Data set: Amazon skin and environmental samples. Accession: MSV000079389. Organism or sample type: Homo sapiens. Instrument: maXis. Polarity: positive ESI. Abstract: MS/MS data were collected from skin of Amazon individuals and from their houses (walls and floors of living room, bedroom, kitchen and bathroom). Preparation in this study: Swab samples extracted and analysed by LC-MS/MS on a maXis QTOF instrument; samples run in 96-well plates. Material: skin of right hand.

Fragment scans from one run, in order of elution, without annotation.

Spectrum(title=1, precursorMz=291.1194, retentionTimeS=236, ms2={80.951: 9, 87.051: 11, 130.052: 10, 148.985: 10, 162.015: 9, 163.111: 8, 171.132: 13, 179.997: 10, 182.137: 9, 191.088: 9, 212.163: 9, 213.113: 10, 216.071: 28, 238.094: 11, 257.168: 9, 269.132: 8, 273.162: 11, 291.119: 100})

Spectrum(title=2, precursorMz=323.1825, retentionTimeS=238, ms2={76.043: 69, 85.103: 59, 86.100: 50, 95.087: 55, 139.115: 57, 163.112: 45, 179.141: 46, 185.032: 57, 209.132: 52, 218.078: 54, 231.191: 50, 278.211: 46, 280.227: 50, 290.211: 56, 313.691: 54, 321.086: 85, 321.167: 73, 323.180: 100})

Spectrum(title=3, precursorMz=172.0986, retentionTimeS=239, ms2={84.958: 35, 87.042: 47, 100.998: 41, 117.067: 42, 126.952: 39, 132.000: 39, 137.099: 35, 153.094: 38, 155.107: 33, 158.045: 59, 172.099: 100})

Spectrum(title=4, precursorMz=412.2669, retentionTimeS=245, ms2={89.060: 25, 97.061: 29, 123.117: 19, 125.095: 20, 202.052: 18, 225.101: 18, 232.071: 21, 238.085: 24, 240.130: 20, 254.092: 24, 269.837: 21, 285.160: 23, 315.119: 19, 337.237: 25, 355.240: 21, 365.251: 27, 410.204: 21, 412.264: 100})

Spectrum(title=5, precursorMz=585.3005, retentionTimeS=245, ms2={83.052: 64, 93.069: 64, 101.060: 43, 109.069: 37, 119.055: 35, 123.079: 53, 131.085: 31, 171.113: 35, 185.138: 76, 219.136: 33, 227.145: 46, 239.134: 48, 359.219: 33, 393.210: 62, 394.215: 37, 545.822: 31, 564.829: 34, 585.307: 100})

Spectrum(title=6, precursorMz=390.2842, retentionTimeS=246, ms2={95.084: 35, 123.119: 35, 137.062: 35, 145.102: 33, 149.023: 57, 153.122: 32, 158.084: 40, 178.116: 35, 210.071: 45, 229.143: 40, 245.153: 33, 279.231: 100, 311.133: 43, 336.261: 34, 352.261: 45, 353.134: 41, 354.260: 35, 355.266: 35})

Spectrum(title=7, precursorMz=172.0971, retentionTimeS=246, ms2={87.042: 87, 88.979: 52, 97.063: 72, 107.077: 100, 111.079: 91, 114.090: 65, 122.017: 52, 134.000: 59, 155.104: 74})

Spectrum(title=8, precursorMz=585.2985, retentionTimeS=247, ms2={81.070: 86, 83.050: 71, 95.049: 65, 97.065: 97, 129.073: 62, 143.070: 82, 220.148: 69, 324.197: 63, 330.694: 71, 334.217: 67, 388.709: 65, 411.489: 65, 437.758: 72, 445.265: 100, 475.293: 65, 526.883: 72, 536.969: 63, 579.686: 62})

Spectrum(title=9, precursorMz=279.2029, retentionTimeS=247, ms2={95.047: 19, 128.892: 2, 149.023: 15, 150.103: 13, 151.074: 12, 158.051: 13, 167.108: 3, 207.119: 13, 219.057: 16, 219.090: 15, 219.172: 17, 227.146: 12, 239.049: 13, 246.084: 15, 253.142: 13, 261.182: 8, 279.204: 100})

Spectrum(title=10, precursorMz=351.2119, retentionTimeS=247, ms2={93.068: 17, 140.116: 18, 181.084: 16, 193.030: 14, 207.105: 14, 222.116: 18, 223.116: 15, 243.108: 15, 251.137: 17, 273.097: 17, 316.104: 16, 321.158: 19, 333.211: 14, 334.177: 14, 334.268: 17, 349.199: 30, 349.270: 16, 351.213: 100})

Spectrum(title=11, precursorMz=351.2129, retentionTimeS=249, ms2={114.094: 18, 124.116: 19, 171.008: 15, 171.094: 15, 174.030: 20, 215.132: 19, 221.086: 20, 261.124: 18, 284.163: 19, 285.173: 17, 290.197: 17, 306.208: 21, 308.229: 16, 311.129: 19, 335.174: 15, 343.689: 16, 349.240: 15, 351.210: 100})

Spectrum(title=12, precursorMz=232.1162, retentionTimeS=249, ms2={87.045: 30, 105.072: 58, 130.077: 45, 153.124: 28, 170.074: 36, 172.096: 98, 173.098: 100, 182.043: 57, 197.128: 46, 201.089: 56, 215.141: 41})

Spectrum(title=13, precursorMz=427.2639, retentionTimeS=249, ms2={120.052: 22, 132.053: 22, 141.087: 27, 173.092: 26, 185.081: 29, 185.130: 23, 195.118: 27, 200.157: 25, 202.108: 35, 209.081: 25, 243.146: 30, 266.098: 26, 327.696: 22, 386.177: 23, 411.307: 22, 412.243: 44, 425.122: 27, 427.263: 100})

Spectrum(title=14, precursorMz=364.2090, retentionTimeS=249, ms2={106.090: 34, 123.079: 29, 132.103: 34, 133.083: 34, 137.078: 28, 140.109: 29, 198.115: 33, 227.044: 53, 279.162: 37, 280.925: 28, 287.120: 28, 291.192: 40, 303.289: 29, 327.228: 37, 330.137: 34, 337.065: 30, 348.182: 28, 364.206: 100})

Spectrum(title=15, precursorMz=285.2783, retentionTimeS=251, ms2={103.077: 40, 135.118: 71, 137.062: 55, 151.114: 43, 159.118: 41, 163.077: 60, 169.119: 80, 174.949: 41, 195.060: 50, 203.181: 54, 207.085: 59, 224.201: 52, 231.176: 41, 267.188: 56, 268.038: 43, 268.146: 100, 269.169: 41, 285.278: 47})

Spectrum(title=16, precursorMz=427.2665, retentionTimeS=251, ms2={149.099: 21, 155.109: 21, 183.126: 25, 199.121: 25, 235.079: 27, 240.117: 26, 251.096: 24, 268.152: 28, 271.090: 23, 315.168: 23, 349.203: 24, 360.181: 26, 393.206: 23, 408.257: 21, 410.204: 23, 417.179: 23, 425.247: 24, 427.266: 100})

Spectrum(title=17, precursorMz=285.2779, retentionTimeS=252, ms2={107.084: 48, 122.111: 47, 138.100: 48, 147.079: 60, 152.112: 56, 182.081: 55, 203.181: 54, 205.195: 51, 221.189: 100, 227.101: 49, 239.151: 48, 249.183: 78, 250.183: 48, 258.145: 48, 261.070: 53, 267.166: 49, 268.147: 50, 285.279: 71})

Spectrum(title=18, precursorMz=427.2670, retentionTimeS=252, ms2={171.042: 58, 173.076: 31, 174.132: 37, 187.075: 27, 191.178: 27, 193.049: 40, 257.162: 37, 263.120: 27, 295.194: 33, 295.228: 31, 318.161: 29, 322.677: 34, 324.125: 36, 385.205: 37, 387.245: 35, 389.148: 35, 425.163: 29, 427.264: 100})

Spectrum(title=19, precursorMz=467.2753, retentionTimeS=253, ms2={121.041: 15, 153.091: 13, 189.122: 18, 194.056: 13, 201.126: 12, 209.101: 12, 276.987: 14, 310.173: 13, 365.068: 12, 367.103: 12, 409.117: 12, 421.315: 13, 429.230: 13, 431.268: 12, 449.264: 41, 457.229: 14, 462.879: 17, 467.272: 100})

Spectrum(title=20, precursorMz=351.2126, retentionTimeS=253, ms2={107.083: 17, 112.084: 18, 121.102: 17, 124.118: 17, 138.097: 16, 163.072: 21, 167.026: 18, 181.060: 16, 189.134: 21, 213.125: 19, 251.183: 18, 269.061: 20, 323.177: 19, 332.217: 17, 334.075: 17, 334.203: 17, 349.193: 35, 351.216: 100})

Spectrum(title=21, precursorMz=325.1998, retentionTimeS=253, ms2={107.085: 15, 133.095: 14, 137.106: 20, 167.103: 16, 203.109: 13, 221.154: 15, 223.137: 13, 227.068: 17, 233.093: 14, 264.143: 13, 285.101: 15, 285.277: 14, 289.189: 15, 306.211: 16, 307.188: 21, 309.211: 14, 323.181: 24, 325.197: 100})

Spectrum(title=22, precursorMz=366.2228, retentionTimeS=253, ms2={101.062: 17, 179.176: 15, 181.084: 17, 211.104: 17, 272.102: 15, 291.218: 15, 293.223: 22, 293.867: 16, 296.343: 17, 305.103: 13, 305.148: 13, 309.221: 14, 331.229: 17, 345.291: 19, 346.234: 17, 348.215: 16, 364.191: 14, 366.225: 100})

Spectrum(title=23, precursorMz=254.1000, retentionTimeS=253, ms2={86.098: 27, 125.030: 19, 129.093: 23, 143.111: 35, 154.080: 30, 165.056: 26, 167.033: 20, 172.097: 100, 174.103: 22, 181.092: 20, 193.118: 33, 195.114: 31, 212.951: 23, 214.893: 23, 236.958: 23, 238.097: 18, 238.183: 20, 254.100: 39})

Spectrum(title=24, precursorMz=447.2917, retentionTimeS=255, ms2={152.117: 19, 175.078: 17, 192.078: 21, 195.096: 16, 203.107: 16, 205.056: 18, 215.170: 18, 221.116: 18, 230.137: 18, 255.094: 16, 305.141: 17, 318.150: 19, 333.138: 18, 402.258: 16, 427.289: 19, 428.330: 17, 445.198: 17, 447.291: 100})

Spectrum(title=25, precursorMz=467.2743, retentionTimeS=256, ms2={121.038: 16, 136.074: 10, 139.051: 14, 145.051: 9, 158.129: 9, 165.053: 9, 193.123: 15, 224.103: 9, 241.098: 15, 267.160: 9, 276.203: 12, 278.093: 9, 367.153: 12, 407.261: 10, 432.251: 13, 449.258: 12, 450.261: 11, 467.274: 100})

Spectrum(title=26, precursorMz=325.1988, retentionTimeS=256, ms2={76.041: 48, 94.063: 48, 99.083: 54, 109.063: 48, 109.100: 43, 145.104: 72, 185.119: 47, 203.124: 49, 223.098: 46, 223.214: 52, 231.139: 60, 234.062: 46, 238.146: 47, 267.262: 47, 280.228: 46, 291.184: 44, 306.178: 48, 325.200: 100})

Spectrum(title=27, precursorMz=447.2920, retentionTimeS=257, ms2={89.064: 31, 121.039: 46, 125.059: 23, 149.062: 23, 150.023: 25, 153.058: 28, 195.010: 33, 209.118: 33, 227.080: 30, 258.132: 28, 297.112: 24, 317.123: 25, 365.133: 28, 384.300: 26, 411.178: 29, 413.217: 31, 430.266: 28, 447.288: 100})

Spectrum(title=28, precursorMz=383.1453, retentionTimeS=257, ms2={105.072: 81, 124.123: 66, 162.066: 63, 183.099: 63, 184.052: 86, 186.143: 66, 200.073: 75, 205.124: 77, 215.123: 64, 217.084: 63, 259.075: 67, 276.134: 67, 292.115: 65, 295.091: 64, 306.093: 63, 315.221: 69, 325.214: 66, 381.217: 100})

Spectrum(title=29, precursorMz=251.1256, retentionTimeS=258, ms2={99.079: 20, 109.100: 36, 133.101: 27, 147.115: 22, 169.124: 26, 172.107: 27, 191.143: 31, 198.084: 36, 205.124: 19, 207.139: 19, 208.039: 11, 209.130: 17, 215.068: 29, 233.193: 24, 235.116: 27, 240.102: 23, 242.102: 29, 251.122: 100})

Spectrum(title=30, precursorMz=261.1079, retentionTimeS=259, ms2={114.058: 21, 123.084: 21, 125.070: 19, 125.092: 13, 139.113: 15, 140.005: 9, 162.007: 12, 167.036: 24, 167.098: 7, 185.092: 23, 185.122: 17, 201.070: 15, 219.128: 20, 241.963: 16, 245.155: 20, 249.021: 12, 250.064: 17, 261.108: 100})

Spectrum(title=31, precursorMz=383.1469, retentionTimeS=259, ms2={114.067: 40, 137.059: 100, 161.055: 40, 183.104: 35, 195.068: 38, 199.076: 34, 200.132: 46, 202.075: 42, 217.070: 39, 231.082: 45, 236.083: 39, 267.127: 45, 291.099: 49, 298.939: 33, 323.134: 62, 323.228: 35, 365.224: 35, 383.145: 54})

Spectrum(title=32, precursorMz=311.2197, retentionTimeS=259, ms2={91.056: 76, 119.089: 94, 125.095: 82, 139.036: 79, 144.105: 77, 145.068: 88, 149.019: 85, 149.131: 89, 155.106: 95, 167.074: 71, 172.120: 74, 195.079: 67, 268.246: 97, 295.040: 82, 295.091: 77, 295.221: 83, 303.126: 77, 311.223: 100})

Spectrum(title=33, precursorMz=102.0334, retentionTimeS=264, ms2={79.020: 100, 81.518: 45, 88.024: 71, 88.042: 10, 90.524: 34, 99.531: 40})

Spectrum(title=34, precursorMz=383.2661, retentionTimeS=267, ms2={91.052: 28, 95.049: 27, 97.104: 25, 151.106: 25, 163.077: 28, 191.054: 33, 192.138: 100, 192.944: 27, 193.139: 39, 216.078: 52, 219.175: 32, 251.203: 29, 280.229: 32, 307.096: 29, 348.208: 26, 349.180: 31, 355.124: 31, 372.213: 31})

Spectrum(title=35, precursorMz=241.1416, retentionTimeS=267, ms2={81.071: 85, 84.960: 100, 97.100: 91, 123.121: 85, 133.099: 62, 137.090: 63, 153.090: 86, 168.081: 80, 172.096: 82, 177.167: 72, 179.149: 71, 181.119: 63, 184.206: 91, 194.145: 57, 197.153: 58, 209.118: 58, 224.134: 83, 224.174: 74})

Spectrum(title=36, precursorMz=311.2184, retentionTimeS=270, ms2={80.948: 42, 98.065: 52, 107.085: 44, 124.114: 49, 128.101: 52, 149.021: 45, 200.157: 47, 241.020: 52, 249.059: 45, 269.090: 54, 271.266: 46, 274.218: 42, 279.109: 56, 283.119: 42, 295.219: 40, 309.161: 66, 309.194: 52, 311.217: 100})

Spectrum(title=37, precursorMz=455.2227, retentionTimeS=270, ms2={104.040: 28, 125.135: 32, 163.077: 30, 185.133: 29, 189.155: 38, 216.958: 27, 231.181: 26, 253.069: 24, 267.117: 45, 277.113: 25, 304.100: 27, 308.152: 26, 327.124: 23, 337.222: 29, 349.125: 24, 419.293: 24, 452.767: 24, 455.226: 100})

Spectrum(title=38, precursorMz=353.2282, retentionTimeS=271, ms2={127.077: 37, 130.098: 43, 155.086: 42, 163.077: 52, 193.085: 48, 223.142: 52, 244.176: 35, 253.094: 40, 263.113: 36, 305.134: 43, 313.184: 46, 323.123: 81, 324.128: 36, 334.126: 60, 334.290: 37, 335.133: 49, 351.217: 97, 353.230: 100})

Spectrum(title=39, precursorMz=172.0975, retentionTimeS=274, ms2={87.043: 50, 88.981: 43, 97.063: 43, 108.091: 50, 131.932: 26, 150.021: 34, 153.087: 81, 172.097: 100})

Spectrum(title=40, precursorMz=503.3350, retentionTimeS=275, ms2={97.067: 16, 105.070: 20, 159.119: 18, 175.056: 18, 175.112: 26, 189.158: 16, 202.131: 16, 211.150: 16, 219.148: 20, 225.172: 20, 248.124: 17, 253.189: 19, 306.096: 18, 382.233: 17, 457.330: 20, 469.334: 19, 483.248: 19, 503.337: 100})

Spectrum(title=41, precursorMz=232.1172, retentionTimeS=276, ms2={126.985: 25, 172.095: 100, 173.100: 28, 176.903: 25, 191.101: 21})

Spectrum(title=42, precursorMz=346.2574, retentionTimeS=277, ms2={95.086: 88, 123.119: 70, 151.113: 82, 207.142: 70, 213.153: 75, 217.090: 89, 217.197: 73, 218.202: 82, 223.068: 70, 224.150: 72, 264.227: 76, 285.065: 70, 286.120: 71, 293.210: 96, 306.096: 100, 311.219: 82, 328.319: 71, 329.251: 75})

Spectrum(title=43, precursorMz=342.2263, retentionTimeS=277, ms2={76.039: 54, 111.082: 89, 137.103: 63, 151.116: 54, 171.101: 88, 182.121: 67, 193.155: 54, 203.177: 58, 224.094: 57, 228.123: 70, 249.189: 92, 250.183: 59, 267.192: 56, 276.055: 63, 288.195: 59, 324.219: 77, 326.231: 100, 334.206: 68})

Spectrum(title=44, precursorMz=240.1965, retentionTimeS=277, ms2={84.962: 87, 95.085: 97, 115.037: 42, 123.081: 59, 124.109: 41, 135.035: 40, 138.125: 37, 167.100: 41, 172.091: 34, 173.100: 47, 187.140: 35, 194.108: 47, 194.196: 66, 196.180: 42, 198.118: 34, 205.161: 43, 238.115: 47, 240.194: 100})

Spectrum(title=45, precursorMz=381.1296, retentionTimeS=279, ms2={125.046: 35, 130.084: 31, 146.037: 31, 149.101: 30, 186.062: 84, 187.066: 29, 188.087: 29, 195.094: 38, 225.110: 31, 225.154: 30, 267.098: 40, 315.687: 30, 321.118: 29, 330.697: 39, 338.161: 38, 363.208: 32, 379.211: 33, 381.132: 100})

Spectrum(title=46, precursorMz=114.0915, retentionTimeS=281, ms2={113.935: 10, 113.967: 12, 114.062: 7, 114.092: 100})

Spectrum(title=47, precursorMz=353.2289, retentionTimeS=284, ms2={123.112: 10, 159.038: 8, 177.032: 8, 207.148: 8, 259.171: 10, 279.236: 9, 287.191: 8, 291.201: 9, 294.235: 10, 307.158: 9, 310.276: 11, 312.242: 8, 318.225: 9, 335.235: 9, 337.248: 10, 351.211: 28, 351.298: 11, 353.226: 100})

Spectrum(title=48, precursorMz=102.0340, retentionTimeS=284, ms2={79.019: 57, 82.026: 52, 88.022: 100, 102.032: 59})

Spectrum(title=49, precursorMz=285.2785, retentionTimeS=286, ms2={85.107: 36, 103.077: 45, 105.070: 36, 125.092: 46, 133.061: 43, 138.057: 42, 165.132: 40, 177.112: 43, 182.840: 38, 184.182: 36, 221.196: 42, 240.230: 100, 241.234: 42, 242.164: 42, 261.089: 34, 269.230: 38, 270.200: 31, 275.131: 38})

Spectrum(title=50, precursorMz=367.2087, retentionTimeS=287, ms2={114.090: 20, 161.012: 28, 177.129: 30, 185.097: 29, 243.087: 24, 245.000: 22, 259.162: 21, 262.214: 25, 273.162: 23, 275.190: 21, 308.272: 22, 310.064: 21, 332.149: 28, 348.019: 23, 348.245: 27, 360.158: 25, 365.224: 22, 367.204: 100})

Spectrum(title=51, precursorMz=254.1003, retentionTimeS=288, ms2={109.102: 41, 119.954: 25, 151.114: 82, 167.005: 31, 169.023: 12, 172.098: 70, 174.101: 9, 186.113: 67, 194.996: 41, 195.096: 39, 195.141: 40, 199.163: 43, 213.107: 24, 227.074: 33, 237.224: 24, 254.103: 100})

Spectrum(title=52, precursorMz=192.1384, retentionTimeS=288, ms2={117.089: 12, 119.052: 11, 119.085: 12, 128.108: 12, 129.098: 20, 133.060: 12, 134.101: 11, 147.118: 11, 149.951: 11, 150.135: 12, 151.943: 13, 151.970: 12, 159.050: 12, 167.981: 14, 172.150: 14, 175.149: 13, 182.091: 12, 192.140: 100})

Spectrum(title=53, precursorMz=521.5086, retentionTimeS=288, ms2={121.110: 56, 166.089: 43, 186.067: 36, 223.065: 47, 249.181: 35, 271.129: 34, 277.693: 43, 278.206: 41, 293.141: 50, 339.695: 40, 349.177: 37, 369.710: 38, 404.142: 36, 418.191: 37, 456.345: 41, 461.315: 36, 505.352: 40, 519.306: 100})

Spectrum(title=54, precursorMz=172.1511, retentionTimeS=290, ms2={86.059: 22, 88.020: 18, 97.067: 36, 107.085: 17, 109.098: 22, 131.930: 26, 132.003: 25, 140.109: 22, 150.016: 22, 154.127: 32, 155.111: 17, 156.140: 20, 172.151: 100})

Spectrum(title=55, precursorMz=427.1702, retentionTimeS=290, ms2={93.068: 7, 99.046: 8, 141.073: 6, 216.077: 32, 217.083: 6, 219.078: 7, 233.078: 6, 276.980: 6, 279.019: 6, 287.191: 6, 304.152: 7, 342.246: 7, 376.159: 6, 391.198: 6, 412.268: 7, 425.181: 10, 425.343: 7, 427.169: 100})

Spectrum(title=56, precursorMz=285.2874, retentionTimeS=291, ms2={89.058: 13, 121.100: 13, 123.077: 15, 124.087: 10, 141.099: 20, 153.127: 15, 223.211: 13, 226.167: 12, 227.035: 12, 229.221: 13, 240.232: 98, 241.230: 29, 251.112: 11, 255.138: 20, 267.114: 13, 267.189: 10, 269.119: 11, 285.288: 100})

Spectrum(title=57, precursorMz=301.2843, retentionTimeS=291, ms2={83.087: 34, 85.088: 40, 182.196: 44, 183.065: 41, 197.103: 39, 199.121: 43, 207.182: 39, 221.154: 37, 232.056: 37, 240.232: 100, 241.235: 67, 243.158: 48, 244.182: 37, 254.247: 49, 281.138: 34, 299.184: 45, 299.303: 38, 301.283: 65})

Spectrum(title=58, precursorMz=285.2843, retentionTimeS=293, ms2={99.044: 20, 103.075: 21, 109.100: 22, 156.103: 22, 171.081: 24, 181.081: 21, 203.175: 24, 231.166: 23, 240.231: 80, 241.227: 23, 245.076: 22, 246.079: 19, 250.148: 18, 253.182: 25, 264.126: 22, 265.148: 20, 269.135: 23, 285.286: 100})

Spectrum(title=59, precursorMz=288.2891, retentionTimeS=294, ms2={106.087: 15, 109.100: 7, 134.996: 8, 135.113: 7, 140.024: 6, 140.064: 7, 144.095: 8, 167.995: 7, 170.123: 7, 178.084: 8, 178.105: 7, 186.002: 6, 192.177: 7, 240.131: 6, 241.240: 8, 247.126: 6, 253.214: 7, 288.288: 100})

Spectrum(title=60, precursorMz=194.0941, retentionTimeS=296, ms2={83.070: 3, 91.055: 3, 116.063: 3, 119.049: 4, 131.046: 6, 132.058: 3, 133.028: 6, 133.065: 7, 147.043: 9, 151.075: 4, 161.061: 8, 163.076: 11, 165.089: 4, 177.094: 4, 178.095: 5, 179.071: 21, 180.071: 5, 194.094: 100})

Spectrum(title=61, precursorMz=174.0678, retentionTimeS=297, ms2={111.009: 31, 117.026: 34, 118.015: 34, 118.074: 36, 127.023: 68, 136.028: 37, 145.033: 36, 145.049: 40, 146.042: 51, 148.011: 32, 152.051: 40, 154.056: 33, 155.049: 100, 156.048: 35, 163.059: 67, 164.050: 57, 172.069: 59, 174.068: 34})

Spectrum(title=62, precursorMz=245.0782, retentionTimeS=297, ms2={101.064: 16, 127.077: 24, 151.109: 48, 157.106: 17, 165.089: 41, 172.099: 64, 173.136: 46, 174.135: 41, 186.121: 47, 201.115: 44, 209.155: 100, 210.151: 26, 218.020: 41, 219.063: 30, 223.101: 50, 238.014: 36, 240.154: 13, 245.082: 82})

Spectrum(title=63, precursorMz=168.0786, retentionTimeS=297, ms2={84.966: 11, 89.062: 7, 93.038: 14, 107.089: 10, 110.036: 12, 112.025: 12, 121.028: 7, 125.061: 10, 126.059: 9, 133.065: 6, 150.089: 11, 153.056: 61, 156.056: 12, 157.827: 6, 168.079: 100})

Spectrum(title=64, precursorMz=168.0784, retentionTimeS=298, ms2={93.035: 9, 94.036: 6, 102.044: 4, 107.048: 9, 109.013: 6, 110.035: 8, 123.046: 6, 125.063: 6, 125.981: 6, 152.046: 8, 153.055: 50, 154.059: 16, 154.910: 2, 157.043: 15, 158.029: 5, 168.077: 100})

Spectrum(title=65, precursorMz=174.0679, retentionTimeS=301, ms2={91.058: 31, 109.009: 28, 112.011: 24, 117.026: 29, 118.015: 27, 120.017: 30, 126.030: 28, 136.027: 31, 137.041: 49, 145.051: 27, 146.040: 100, 155.045: 75, 159.083: 31, 163.034: 44, 163.066: 65, 164.051: 100, 172.069: 35, 174.068: 49})

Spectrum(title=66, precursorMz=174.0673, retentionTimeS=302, ms2={103.052: 19, 109.017: 23, 113.096: 19, 114.095: 23, 118.018: 20, 122.030: 23, 128.029: 24, 136.028: 23, 137.099: 23, 149.942: 19, 151.050: 42, 155.046: 100, 157.103: 20, 161.065: 20, 163.063: 44, 164.053: 22, 172.071: 29, 174.068: 47})

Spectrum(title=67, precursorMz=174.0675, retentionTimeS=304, ms2={103.014: 24, 109.015: 37, 114.093: 27, 119.048: 26, 127.028: 36, 128.027: 28, 132.007: 34, 134.064: 24, 136.031: 50, 148.043: 33, 151.982: 25, 155.047: 100, 156.108: 25, 158.004: 25, 163.061: 42, 164.051: 34, 165.061: 25, 172.073: 25})

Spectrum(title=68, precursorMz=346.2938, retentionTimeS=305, ms2={142.050: 14, 187.150: 15, 194.125: 16, 215.144: 20, 225.089: 14, 227.202: 100, 228.203: 17, 229.201: 13, 231.099: 42, 251.071: 15, 264.017: 14, 285.089: 14, 293.212: 23, 301.050: 13, 301.719: 13, 311.219: 16, 328.189: 14, 346.295: 93})

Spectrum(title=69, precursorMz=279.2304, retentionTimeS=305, ms2={83.054: 99, 125.061: 65, 149.128: 64, 165.107: 68, 195.160: 70, 205.990: 79, 209.124: 69, 216.048: 65, 216.979: 85, 222.077: 69, 223.041: 63, 228.111: 72, 235.006: 78, 236.175: 70, 240.101: 70, 258.121: 100, 259.117: 68, 261.104: 74})

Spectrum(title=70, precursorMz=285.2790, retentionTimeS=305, ms2={95.089: 37, 101.062: 45, 103.080: 37, 161.062: 50, 171.110: 44, 207.027: 36, 207.110: 43, 226.113: 48, 229.127: 50, 230.067: 69, 249.184: 45, 250.196: 46, 258.055: 38, 261.082: 47, 268.090: 37, 268.190: 43, 268.267: 75, 285.283: 100})

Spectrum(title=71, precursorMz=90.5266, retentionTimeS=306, ms2={88.024: 100})

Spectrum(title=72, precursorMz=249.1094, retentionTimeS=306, ms2={163.078: 33, 168.117: 18, 173.100: 16, 189.024: 16, 193.049: 17, 194.093: 100, 199.048: 19, 207.043: 31, 208.989: 15, 209.116: 43, 213.067: 16, 217.128: 19, 222.072: 30, 229.112: 20, 231.172: 16, 237.098: 16, 239.086: 27, 246.098: 69})

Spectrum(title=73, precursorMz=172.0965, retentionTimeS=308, ms2={87.047: 13, 95.085: 42, 119.052: 40, 125.090: 31, 131.932: 44, 132.000: 36, 132.060: 9, 152.994: 42, 154.137: 47, 154.868: 17, 155.051: 100, 155.106: 36, 170.081: 25})

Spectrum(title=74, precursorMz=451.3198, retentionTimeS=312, ms2={107.086: 35, 121.107: 30, 135.120: 41, 149.137: 30, 171.117: 29, 188.082: 30, 191.179: 34, 194.089: 32, 332.134: 33, 338.698: 32, 351.163: 33, 362.777: 42, 363.679: 32, 406.307: 32, 407.328: 30, 408.338: 33, 449.255: 31, 451.322: 100})
